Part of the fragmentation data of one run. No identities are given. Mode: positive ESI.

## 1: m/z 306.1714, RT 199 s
172.0415 = 999
214.0515 = 975
113.9615 = 750
170.0277 = 655
188.0334 = 654
146.9760 = 565
100.0788 = 550
260.0659 = 465
230.0426 = 438
168.0091 = 416
125.9900 = 393
101.0788 = 338
262.0699 = 323
72.0823 = 282
187.0148 = 267
288.1695 = 264
70.0670 = 248
70.9589 = 245
228.0262 = 245
72.9372 = 233
244.0802 = 225
186.0183 = 221

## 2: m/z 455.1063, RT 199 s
245.1131 = 999
357.1339 = 515
198.0419 = 409
70.0664 = 277
296.0606 = 186
343.1487 = 174
154.0845 = 163
363.1418 = 157
183.1516 = 143
437.1864 = 118
152.0378 = 101
213.1196 = 92
296.0801 = 89
342.1558 = 87
138.0231 = 83
347.0951 = 79
296.1070 = 77
258.0809 = 68
455.1000 = 65
199.1125 = 60
409.2068 = 57
343.1283 = 57

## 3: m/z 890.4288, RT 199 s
676.3077 = 999
775.3566 = 966
472.1876 = 579
757.3607 = 528
676.2762 = 419
775.3865 = 345
543.2200 = 274
872.4066 = 238
872.3571 = 183
497.2258 = 180
544.2171 = 173
561.2172 = 161
561.2487 = 161
499.1797 = 138
731.3180 = 134
646.3061 = 126
603.2692 = 122
535.2234 = 115
887.5903 = 111
490.1620 = 110
408.2153 = 100
371.1322 = 96

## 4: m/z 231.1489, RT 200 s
231.1454 = 999
135.0564 = 367
80.0511 = 329
55.0618 = 273
158.0914 = 264
55.9344 = 197
72.0820 = 179
107.0640 = 163
187.0905 = 144
102.9528 = 107
106.0671 = 81
185.1124 = 72
132.0796 = 60
82.9849 = 48
72.9440 = 45

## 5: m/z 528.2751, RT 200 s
528.2697 = 999
287.1400 = 353
399.2288 = 221
155.0822 = 199
282.1377 = 165
400.2013 = 74
399.2477 = 74
331.1204 = 67
287.1114 = 62
510.1839 = 56
70.0689 = 51
389.1481 = 49
156.0565 = 46
148.0521 = 45
86.1003 = 34
181.0670 = 33
190.0702 = 17

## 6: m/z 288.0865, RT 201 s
81.0333 = 999
288.0845 = 185
53.0413 = 115
84.0440 = 84
158.0813 = 46
85.0480 = 44
103.0552 = 43
77.0406 = 43
131.0472 = 37
107.0435 = 36
70.0663 = 34
159.0786 = 26
86.0960 = 25
144.0998 = 24
72.0810 = 24
138.0242 = 23
116.0708 = 22
69.0714 = 21

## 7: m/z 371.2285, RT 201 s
266.9959 = 999
187.1082 = 746
355.0709 = 553
250.9655 = 490
73.0491 = 377
70.0668 = 355
281.0485 = 247
86.0978 = 220
248.9827 = 164
265.0219 = 133
205.0147 = 114
157.1331 = 85
268.9832 = 82
111.0441 = 81
212.0856 = 79
149.0479 = 72
129.0556 = 67
353.1583 = 60
133.0103 = 52
178.9600 = 52
339.0380 = 50
207.0360 = 46

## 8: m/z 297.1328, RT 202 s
265.0220 = 999
281.0541 = 911
248.9858 = 637
191.0002 = 537
175.0764 = 514
281.0415 = 450
205.0191 = 345
231.1006 = 312
141.0732 = 269
178.9975 = 256
161.0604 = 252
128.0651 = 248
201.0810 = 201
173.0999 = 196
91.0558 = 195
261.1132 = 183
147.0888 = 180
137.0592 = 174
121.0645 = 171
159.0809 = 170
129.0693 = 169
171.0841 = 167

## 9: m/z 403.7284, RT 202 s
235.1198 = 999
86.0979 = 635
363.1748 = 504
110.0734 = 364
266.1154 = 324
131.1167 = 284
242.1513 = 258
166.0591 = 224
208.0913 = 203
234.1310 = 190
196.1454 = 186
84.0453 = 181
225.1122 = 149
316.1638 = 147
70.0682 = 146
207.1229 = 143
276.1008 = 138
83.0597 = 136
129.0653 = 132
165.0847 = 128
176.0790 = 110
162.1042 = 105

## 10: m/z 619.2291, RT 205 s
527.1799 = 999
267.0627 = 704
197.1265 = 649
359.1096 = 631
134.0438 = 524
359.1626 = 413
261.1214 = 401
358.1620 = 355
198.1312 = 349
262.1246 = 279
574.2534 = 116
249.0586 = 111
490.2167 = 108
527.1310 = 101
225.1179 = 99
341.1360 = 98
575.1872 = 95
226.1264 = 94
129.0665 = 86
135.0434 = 84
433.2375 = 83
223.0672 = 81

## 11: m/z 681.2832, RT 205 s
324.1544 = 999
166.0875 = 605
159.0755 = 406
306.1413 = 272
681.2818 = 205
120.0841 = 122
453.1960 = 115
324.1160 = 98
421.1512 = 95
421.2385 = 81
375.1342 = 79
421.0730 = 74
314.1671 = 73
421.0999 = 62
131.0826 = 54
113.0719 = 49
380.1447 = 44
349.0991 = 39
421.1275 = 38
403.1501 = 36
393.1451 = 36
285.0853 = 35

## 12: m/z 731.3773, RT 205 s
374.2344 = 999
471.1343 = 640
433.2405 = 560
503.1042 = 526
503.1467 = 432
471.1516 = 389
713.2302 = 386
471.1095 = 383
227.1686 = 355
388.1703 = 353
327.2108 = 314
402.2325 = 290
256.0506 = 278
323.0693 = 260
486.1428 = 255
470.3081 = 251
411.2377 = 235
314.0595 = 205
244.1367 = 181
433.2126 = 181
381.1042 = 169
379.0820 = 169

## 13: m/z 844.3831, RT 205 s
324.1562 = 999
166.0837 = 207
159.0759 = 163
433.2342 = 139
306.1521 = 138
434.2491 = 134
433.2516 = 128
434.2045 = 111
487.2347 = 102
584.1455 = 81
487.2096 = 78
486.2232 = 67
584.0772 = 43
584.2726 = 43
327.1967 = 43
306.1270 = 41
410.2495 = 36
826.3159 = 34
365.1846 = 34
120.0835 = 32
584.1744 = 29
131.0837 = 28

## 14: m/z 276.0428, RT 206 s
101.0266 = 999
165.0523 = 957
210.0953 = 720
170.0970 = 648
122.0237 = 617
188.0696 = 511
166.0472 = 480
70.0695 = 416
56.0526 = 372
84.0422 = 285
143.0720 = 149
71.9542 = 105

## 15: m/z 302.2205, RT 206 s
86.0979 = 999
199.1816 = 378
189.1245 = 170
261.1254 = 100
69.0717 = 96
256.0639 = 86
197.0768 = 68
107.0495 = 67
136.0730 = 56
84.0437 = 44
227.1848 = 41
119.0479 = 29
185.0673 = 29
185.0981 = 29
161.0651 = 27
158.0719 = 27
155.0770 = 27
115.0492 = 23
175.0776 = 21

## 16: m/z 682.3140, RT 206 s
682.3054 = 999
664.3214 = 516
324.1508 = 394
454.1522 = 311
412.1772 = 296
483.2149 = 240
293.0738 = 125
166.0845 = 94
317.1345 = 65
312.1579 = 64
299.0656 = 63
251.0728 = 58

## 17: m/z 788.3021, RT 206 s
527.1976 = 999
527.1775 = 866
528.1712 = 666
560.0978 = 275
527.1324 = 200
86.0938 = 161
528.1525 = 133
267.0738 = 95

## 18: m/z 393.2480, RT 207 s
309.1776 = 999
129.1008 = 736
84.0826 = 491
393.2447 = 382
216.1217 = 322
183.1505 = 207
72.0839 = 202
228.1640 = 181
150.0930 = 179
339.1769 = 171
375.1854 = 154
263.1750 = 151
180.0986 = 143
357.1983 = 138
376.1407 = 129
246.1244 = 125
348.1429 = 124
97.0269 = 118
309.2065 = 117
375.2134 = 103
229.0754 = 101
228.1771 = 100

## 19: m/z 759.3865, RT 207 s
389.2240 = 999
233.1487 = 729
750.2728 = 495
328.1885 = 459
402.2178 = 435
511.1854 = 327
499.1607 = 323
468.2444 = 313
467.1671 = 313
355.0974 = 273
341.0031 = 207
695.3281 = 191
465.1919 = 160
201.1122 = 154
208.0385 = 104
741.3295 = 98
141.1049 = 86
504.1311 = 81
402.1745 = 73
310.1042 = 64
86.0996 = 52
201.1262 = 51

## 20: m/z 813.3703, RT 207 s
813.3764 = 999
328.1993 = 301
667.3199 = 270
538.2868 = 143
537.2611 = 114
667.2982 = 106
404.1864 = 74
209.0871 = 72
258.0975 = 69
492.2293 = 68
667.3734 = 64
666.3010 = 64
492.2196 = 56
795.2722 = 52
241.0791 = 48
520.2471 = 44
520.2719 = 42
181.0634 = 41
492.2081 = 41
456.1616 = 39
240.1006 = 38
427.2322 = 38

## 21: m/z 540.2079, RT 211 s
540.2018 = 999
377.1443 = 231
280.0958 = 104
234.0808 = 40
279.1360 = 29
360.1145 = 29
262.0874 = 26
381.1425 = 25
234.0924 = 23
285.0417 = 22
314.2069 = 19
315.0981 = 15
86.0986 = 14
231.1603 = 13
262.0762 = 10
152.0731 = 8
342.1754 = 8
331.1345 = 8
301.1104 = 7
300.1341 = 7
72.0829 = 7
276.0960 = 7

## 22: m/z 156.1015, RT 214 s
86.0599 = 999
69.0336 = 627
156.0999 = 564
138.0914 = 539
110.0938 = 224
70.0659 = 179
53.0415 = 172
82.0651 = 152
68.0508 = 149
80.0486 = 125
77.0394 = 117
94.0649 = 100
98.0563 = 86
108.0813 = 81
56.0523 = 70
84.0457 = 66
95.0691 = 46
93.0701 = 42
81.0695 = 42
72.0815 = 37
67.0422 = 36
55.0565 = 32

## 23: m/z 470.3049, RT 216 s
470.3042 = 999
239.1492 = 259
244.1304 = 174
256.1746 = 109
373.2546 = 53
227.1011 = 41
70.0674 = 38
130.0487 = 37
355.2490 = 35
211.1560 = 32
147.0780 = 32
338.2170 = 31
215.1283 = 30
197.1293 = 29
274.1841 = 27
72.0839 = 26
327.2461 = 23
293.1845 = 21
169.1328 = 20
354.1949 = 19
354.2215 = 19
310.2225 = 18

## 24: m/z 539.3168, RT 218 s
539.3143 = 999
244.1275 = 959
197.1273 = 196
147.0757 = 152
169.1318 = 147
70.0668 = 113
343.1932 = 69
227.1046 = 64
130.0493 = 58
440.2457 = 40
296.1936 = 37
393.2373 = 27
72.0819 = 26
537.5778 = 21

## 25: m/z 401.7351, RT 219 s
70.0667 = 999
110.0725 = 777
302.6714 = 772
361.1977 = 686
389.1754 = 617
72.0818 = 611
292.1443 = 576
362.2012 = 549
264.1445 = 489
171.1561 = 456
293.1463 = 453
162.1084 = 413
215.1428 = 405
390.1902 = 333
167.0912 = 326
352.1938 = 316
302.1672 = 293
252.1297 = 267
362.1732 = 252
292.1277 = 247
389.1966 = 237
171.1417 = 236

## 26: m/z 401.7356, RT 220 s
70.0676 = 999
110.0730 = 720
292.1440 = 565
171.1467 = 477
72.0821 = 432
215.1369 = 313
167.0929 = 303
389.1836 = 300
389.2002 = 300
199.1452 = 263
93.0497 = 233
162.1009 = 229
361.1981 = 223
390.1980 = 205
187.1093 = 189
279.1563 = 185
234.1146 = 169
216.1384 = 142
293.1450 = 142
264.1573 = 135
302.1610 = 132
55.0568 = 128

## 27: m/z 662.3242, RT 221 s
662.3237 = 999
323.1320 = 145
408.2235 = 116
156.0765 = 72
436.2206 = 54
227.1157 = 50
209.0940 = 48
200.1374 = 30
207.1013 = 26
181.0983 = 23
616.3173 = 22
183.1100 = 20
166.0827 = 19
454.2292 = 16
507.2663 = 15
391.1877 = 11
390.2164 = 11
110.0707 = 11
208.1099 = 10
418.2111 = 10
340.2056 = 9
306.1120 = 8

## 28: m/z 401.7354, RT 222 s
70.0682 = 999
389.1901 = 902
72.0827 = 901
171.1476 = 813
110.0719 = 661
215.1345 = 535
390.2018 = 482
167.0911 = 460
199.1444 = 398
195.1082 = 394
162.1017 = 338
187.1396 = 323
361.1844 = 290
292.1468 = 285
390.1828 = 270
293.1521 = 261
187.1040 = 261
116.0691 = 214
361.2039 = 203
172.1530 = 190
264.1445 = 186
216.1396 = 179

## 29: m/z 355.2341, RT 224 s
86.0970 = 999
199.1798 = 827
242.1506 = 427
243.0583 = 309
271.0648 = 264
191.0280 = 263
239.1430 = 212
266.9944 = 212
69.0723 = 171
217.0453 = 157
263.0435 = 148
70.0679 = 146
250.9709 = 145
227.1824 = 138
84.0457 = 98
219.0208 = 90
147.0450 = 74
73.0513 = 65
141.0619 = 54
221.9861 = 45
215.0746 = 45
213.1583 = 45

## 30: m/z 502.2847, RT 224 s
288.1544 = 999
270.1460 = 233
155.0799 = 207
70.0673 = 149
173.0915 = 131
210.1113 = 123
134.0780 = 81
293.1558 = 64
127.0897 = 56
389.1939 = 49
194.0796 = 42
231.0896 = 38
86.0967 = 37
191.1058 = 34
227.1165 = 30
389.2165 = 29
187.1446 = 27
327.1724 = 27
255.2740 = 24
191.0903 = 21

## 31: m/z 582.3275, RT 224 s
244.1288 = 999
226.1142 = 868
339.1996 = 646
564.1902 = 548
368.1515 = 480
210.1100 = 451
564.2140 = 393
357.2137 = 377
348.1508 = 348
565.2614 = 295
115.0847 = 233
339.2180 = 229
564.2972 = 197
445.2250 = 175
439.2301 = 174
408.1813 = 167
166.0487 = 124
390.0663 = 123
381.1732 = 121
318.1405 = 111
304.1142 = 108
297.0749 = 107

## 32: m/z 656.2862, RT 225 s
210.1112 = 999
656.2946 = 344
249.1018 = 273
493.1742 = 265
434.1562 = 124
466.1664 = 110
434.1805 = 94
96.0419 = 76
638.2253 = 75
612.3069 = 74
289.1561 = 68
466.1811 = 64
260.0982 = 64
394.0846 = 59
221.1122 = 59
638.1558 = 50
493.1413 = 44
204.0627 = 43
422.1792 = 41
323.1504 = 36
266.1301 = 32
255.1308 = 32

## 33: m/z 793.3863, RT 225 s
793.3769 = 999
519.2495 = 244
665.3358 = 211
537.2610 = 129
240.0895 = 123
344.1755 = 103
665.3051 = 102
409.2013 = 96
775.3062 = 66
775.3887 = 66
485.2116 = 52
472.2247 = 52
86.0983 = 52
455.1776 = 51
183.1065 = 43
695.1876 = 42
537.2801 = 39
233.1203 = 36
493.1413 = 35
472.1925 = 35
209.0924 = 34
367.1655 = 30

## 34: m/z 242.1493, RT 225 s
86.0981 = 999
84.0464 = 753
197.1320 = 467
70.0667 = 385
128.0358 = 167
129.0709 = 156
56.0521 = 147
152.1071 = 121
145.1124 = 119
142.0331 = 94
224.0441 = 88
71.0692 = 83
68.0515 = 81
128.0299 = 67
56.9671 = 59
144.1049 = 35
71.0657 = 33
70.0320 = 33
67.0586 = 32

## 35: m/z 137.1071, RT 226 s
137.1071 = 999
80.0511 = 217
55.0575 = 210
96.0821 = 126
53.0420 = 108
121.0757 = 97
122.0841 = 83
69.0716 = 81
94.0658 = 73
135.0923 = 72
81.0584 = 64
68.0510 = 49
70.0674 = 38
77.0413 = 33
97.0768 = 27
54.0369 = 26
107.0606 = 23
79.0553 = 20
51.0265 = 19
95.0616 = 16
78.0359 = 14
109.0767 = 12

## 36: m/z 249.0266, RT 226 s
110.9755 = 999
131.0012 = 629
156.9836 = 586
138.9665 = 394
137.1085 = 372
56.9688 = 366
120.0778 = 110
83.0633 = 91
124.0104 = 74
99.0020 = 67
189.1413 = 46

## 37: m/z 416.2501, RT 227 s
186.1223 = 999
214.1185 = 446
253.1105 = 243
86.0982 = 204
127.0868 = 204
169.0983 = 162
398.2007 = 145
72.0825 = 139
141.1062 = 139
263.1411 = 131
70.0658 = 81
147.0492 = 78
203.1405 = 74
327.1959 = 73
70.0305 = 71
352.1355 = 60
324.1226 = 58
141.0951 = 57
282.0274 = 54
180.0618 = 54
87.0531 = 53
254.1309 = 51

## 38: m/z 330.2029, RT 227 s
187.1439 = 999
229.1523 = 394
70.0672 = 351
116.0723 = 227
86.0984 = 162
330.2019 = 159
199.1068 = 104
171.1088 = 96
74.0619 = 95
142.1206 = 88
101.0730 = 83
56.0526 = 69
143.1181 = 66
199.0468 = 65
126.1265 = 57
197.1222 = 52
55.0220 = 48
151.0398 = 45
226.0638 = 41
215.1408 = 40
186.1198 = 38
186.0698 = 38

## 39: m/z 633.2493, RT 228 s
336.1527 = 999
263.1389 = 344
633.2586 = 166
615.3008 = 98
70.0651 = 92
424.1989 = 86
452.1718 = 84
239.0962 = 71
349.1507 = 62
155.0758 = 58
615.2291 = 55
395.1623 = 44
587.2174 = 43
70.0692 = 42
449.0773 = 37
127.0860 = 37
447.1802 = 37
256.1349 = 35
615.3481 = 33
290.1544 = 30
284.1169 = 30
465.1848 = 28

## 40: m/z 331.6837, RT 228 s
136.0762 = 999
70.0678 = 543
197.1042 = 445
91.0545 = 435
155.0800 = 251
243.1607 = 229
286.1738 = 213
119.0508 = 193
285.1193 = 177
127.0902 = 150
271.1552 = 150
229.1585 = 148
147.0452 = 143
138.0605 = 140
308.6843 = 129
172.1081 = 119
230.1592 = 111
188.1456 = 110
214.1389 = 107
254.1188 = 100
152.0791 = 99
196.1189 = 88

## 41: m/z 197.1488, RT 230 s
70.0665 = 999
154.0728 = 461
98.0595 = 378
124.1113 = 377
72.0819 = 347
169.1317 = 275
153.0660 = 202
55.0572 = 184
141.1376 = 160
100.0750 = 91
180.1003 = 80
137.0708 = 76
68.0510 = 61
125.0706 = 36
152.1069 = 34
126.0792 = 32
112.0268 = 26
80.0507 = 24
56.0536 = 20
109.0875 = 20

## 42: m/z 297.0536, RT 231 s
281.0521 = 999
248.9886 = 771
265.0120 = 394
154.0851 = 375
205.0164 = 277
253.0670 = 250
265.0258 = 245
190.9982 = 242
207.0332 = 235
179.0031 = 227
208.9880 = 219
73.0508 = 160
126.0924 = 122
269.0528 = 79
251.0638 = 57
176.9800 = 48
144.0828 = 44
121.0646 = 40
197.1302 = 34
70.0682 = 30
70.9588 = 20

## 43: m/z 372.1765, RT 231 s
197.1279 = 999
128.0708 = 875
84.0461 = 787
148.0613 = 642
267.9976 = 490
178.1244 = 420
130.0491 = 382
356.0687 = 380
86.0989 = 333
129.0676 = 285
251.9688 = 235
227.1444 = 205
102.0563 = 199
73.0476 = 189
229.1601 = 137
282.0601 = 124
266.0300 = 81
70.0684 = 76
130.0881 = 70
266.9916 = 67
249.9940 = 65
71.0488 = 62

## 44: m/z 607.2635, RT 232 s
295.0932 = 999
235.0753 = 770
411.1385 = 655
431.1120 = 313
349.1442 = 292
263.1379 = 235
307.1313 = 223
547.2034 = 135
351.1367 = 130
429.1485 = 108
393.1335 = 103
153.0190 = 100
253.0841 = 92
321.1620 = 83
313.0905 = 82
351.1198 = 76
321.1362 = 73
375.1328 = 67
98.9768 = 58
235.1064 = 53
589.2600 = 42
227.1038 = 35

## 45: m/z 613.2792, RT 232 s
327.1647 = 999
371.1560 = 293
241.0931 = 124
417.1681 = 78
345.1666 = 74
355.1545 = 69
417.1499 = 47
213.0897 = 39
261.0642 = 38
263.1361 = 35
595.2611 = 32
277.0560 = 22
437.1222 = 21

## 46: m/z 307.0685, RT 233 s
131.0014 = 999
98.0614 = 261
98.9770 = 200
125.0273 = 181
191.0179 = 161
126.0541 = 151
154.9957 = 150
56.9681 = 129
245.0625 = 127
82.9821 = 127
162.0513 = 120
112.9927 = 105
247.0382 = 71
70.0688 = 68
155.0030 = 67
111.0089 = 66
245.0813 = 56
215.0226 = 53
153.0175 = 50
173.0201 = 47
289.0589 = 46
271.0298 = 44

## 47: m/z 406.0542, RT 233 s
244.0744 = 999
270.0511 = 625
226.0633 = 570
298.0499 = 553
316.0674 = 427
158.0022 = 414
72.9385 = 290
201.9899 = 284
159.0112 = 252
272.0652 = 231
198.0704 = 225
152.9655 = 223
187.0041 = 205
184.9886 = 204
116.9706 = 195
100.9345 = 161
168.9879 = 156
114.9479 = 150
55.9351 = 150
143.9513 = 144
200.9810 = 142
130.9801 = 137

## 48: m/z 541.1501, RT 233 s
541.1552 = 999
379.1026 = 274
365.1211 = 200
361.0919 = 78
364.1161 = 62
263.1353 = 23
253.0893 = 22
302.1522 = 20
254.0883 = 18
308.0597 = 15
250.0608 = 13
203.0681 = 12
138.0262 = 10
254.0950 = 9
254.0815 = 9
202.1531 = 8
169.1302 = 7
124.0389 = 6

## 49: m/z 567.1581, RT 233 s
391.0880 = 999
215.0206 = 375
329.0946 = 374
275.0460 = 275
331.0699 = 223
213.0381 = 189
269.0663 = 163
197.0124 = 125
271.0522 = 124
153.0206 = 112
329.0739 = 111
173.0095 = 111
98.9754 = 77
373.0710 = 75
125.0280 = 74
155.0011 = 68
169.0151 = 68
283.0818 = 65
197.1184 = 64
347.1009 = 59
311.0853 = 52
279.1382 = 49

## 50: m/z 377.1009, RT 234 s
241.0993 = 999
215.1244 = 859
223.1017 = 739
70.0668 = 535
285.0932 = 505
269.0943 = 415
251.0876 = 365
120.0839 = 340
302.1400 = 340
155.0820 = 272
259.1092 = 222
110.0593 = 217
157.0431 = 202
171.0556 = 196
166.0836 = 193
245.0836 = 180
331.0808 = 168
199.0510 = 162
197.1167 = 162
127.0878 = 156
285.1481 = 155
177.1049 = 153

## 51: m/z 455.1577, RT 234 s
215.1391 = 999
70.0652 = 337
210.1205 = 207
213.1251 = 132
437.1798 = 126
437.2152 = 126
110.0684 = 118
237.1357 = 116
279.0800 = 100
261.0323 = 97
245.1344 = 94
213.0945 = 88
195.1045 = 84
232.0615 = 69
393.1732 = 60
292.0865 = 51
110.0571 = 47
339.1112 = 28
84.0413 = 28
209.1299 = 22

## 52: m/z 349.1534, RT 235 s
349.1553 = 999
217.0360 = 437
98.9750 = 418
250.0837 = 189
171.0295 = 144
249.0861 = 130
250.0951 = 109
70.0674 = 92
249.0665 = 87
84.9605 = 80
232.0740 = 77
229.0732 = 56
144.9851 = 55
132.0871 = 53
91.0541 = 53
331.1565 = 50
331.1198 = 50
216.9903 = 41
215.0763 = 40
120.0757 = 40
184.0598 = 37
157.0212 = 34

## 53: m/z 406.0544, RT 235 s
316.0699 = 999
270.0534 = 504
244.1022 = 426
244.0700 = 372
254.0668 = 326
365.1104 = 260
158.0041 = 257
114.9509 = 256
275.1145 = 226
247.1352 = 214
156.0645 = 213
235.1167 = 209
226.1223 = 205
186.0035 = 186
146.0820 = 165
143.0155 = 163
139.9921 = 161
233.1549 = 156
229.1084 = 155
198.0696 = 144
198.1351 = 144
192.0835 = 142

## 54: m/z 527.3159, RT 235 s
202.1537 = 999
70.0668 = 177
112.0882 = 114
525.4669 = 34
71.0557 = 25

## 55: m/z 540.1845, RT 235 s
364.1149 = 999
253.0858 = 165
247.0323 = 84
378.1125 = 81
346.1150 = 71
416.1317 = 28
219.0404 = 28
250.0660 = 27
215.1472 = 25
336.1303 = 25
268.0799 = 23
265.0552 = 22
430.1280 = 21
378.1298 = 20

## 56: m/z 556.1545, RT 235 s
281.0215 = 999
380.0868 = 575
235.0105 = 169
265.0239 = 115
377.0874 = 77
336.0915 = 65
334.0734 = 64
496.1432 = 59
470.2913 = 57
263.0083 = 57
209.0880 = 51
348.1337 = 49
348.1555 = 49
141.9941 = 47
312.1104 = 47
158.0880 = 44
155.9744 = 44
153.0626 = 44
538.1396 = 41
237.0297 = 41
231.0678 = 40
496.1071 = 39

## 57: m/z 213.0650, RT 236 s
140.0480 = 999
195.0538 = 466
167.0595 = 274
166.0505 = 53
139.0445 = 41
113.0397 = 36
70.0653 = 27
121.0242 = 22

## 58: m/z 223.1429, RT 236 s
207.0315 = 999
191.0019 = 822
223.1421 = 285
164.9843 = 137
162.9673 = 113
118.9979 = 106
160.9503 = 97
189.0256 = 96
133.0121 = 78
73.0475 = 71
175.9771 = 70
149.1089 = 65
177.1373 = 63
91.0543 = 58
209.0075 = 49
135.1015 = 41
114.9995 = 40
208.1218 = 39
121.0877 = 35
188.9890 = 34
133.0745 = 33
93.0706 = 31

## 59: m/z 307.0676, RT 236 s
131.0024 = 999
165.0524 = 354
98.0592 = 340
161.0560 = 328
245.0696 = 324
125.0296 = 270
98.9773 = 240
56.9676 = 234
155.0040 = 215
233.1041 = 210
191.0160 = 190
169.0181 = 179
289.0492 = 176
82.9778 = 157
112.9892 = 146
95.0831 = 134
71.9527 = 117
71.0490 = 116
86.1010 = 64
289.0300 = 59
261.1200 = 56
180.0571 = 46

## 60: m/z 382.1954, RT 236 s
136.0755 = 999
192.1013 = 858
189.0887 = 551
237.1207 = 510
144.0630 = 454
219.1352 = 345
120.0798 = 323
171.0761 = 304
110.0701 = 254
166.0860 = 244
91.0556 = 241
74.0620 = 226
267.1328 = 225
173.1252 = 194
135.0669 = 184
217.0857 = 179
143.0789 = 171
265.1134 = 164
364.1591 = 161
119.0492 = 132
96.0465 = 124
202.0908 = 120

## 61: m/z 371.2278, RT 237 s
266.9990 = 999
181.0960 = 484
355.0685 = 380
209.0908 = 363
250.9654 = 346
70.0673 = 294
73.0473 = 255
248.9872 = 176
281.0549 = 151
326.1686 = 135
222.9352 = 128
118.0881 = 121
72.0828 = 110
178.9618 = 108
84.0439 = 95
215.1367 = 86
129.0511 = 69
205.0085 = 63
207.0314 = 55
265.0053 = 54
265.0247 = 54
191.0069 = 51

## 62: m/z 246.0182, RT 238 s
114.9470 = 999
72.9362 = 441
173.9615 = 399
142.9557 = 393
116.9318 = 252
231.0596 = 184
171.0803 = 181
131.9497 = 158
55.9349 = 142
174.0544 = 137
70.9647 = 117
158.9408 = 109
174.0977 = 91
170.9742 = 90
132.9633 = 80
186.9970 = 71
142.9691 = 62
110.9561 = 55
95.0894 = 51
200.1255 = 49
126.0953 = 39
84.0768 = 32

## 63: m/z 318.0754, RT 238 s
114.9480 = 999
173.9607 = 728
185.9989 = 296
72.9397 = 250
158.9376 = 249
142.9533 = 167
131.9506 = 148
142.9784 = 142
132.9588 = 95
170.9732 = 83
116.9260 = 82
70.9604 = 74
187.0023 = 63
158.0003 = 62
70.0668 = 58
158.0968 = 45
129.9689 = 45
72.0826 = 44
157.9710 = 40
74.0617 = 38
55.9357 = 37
148.1017 = 36

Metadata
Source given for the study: vinegar
Acquired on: Agilent 5977B,  TripleTOF5600
Run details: material: commercial vinegar
Study: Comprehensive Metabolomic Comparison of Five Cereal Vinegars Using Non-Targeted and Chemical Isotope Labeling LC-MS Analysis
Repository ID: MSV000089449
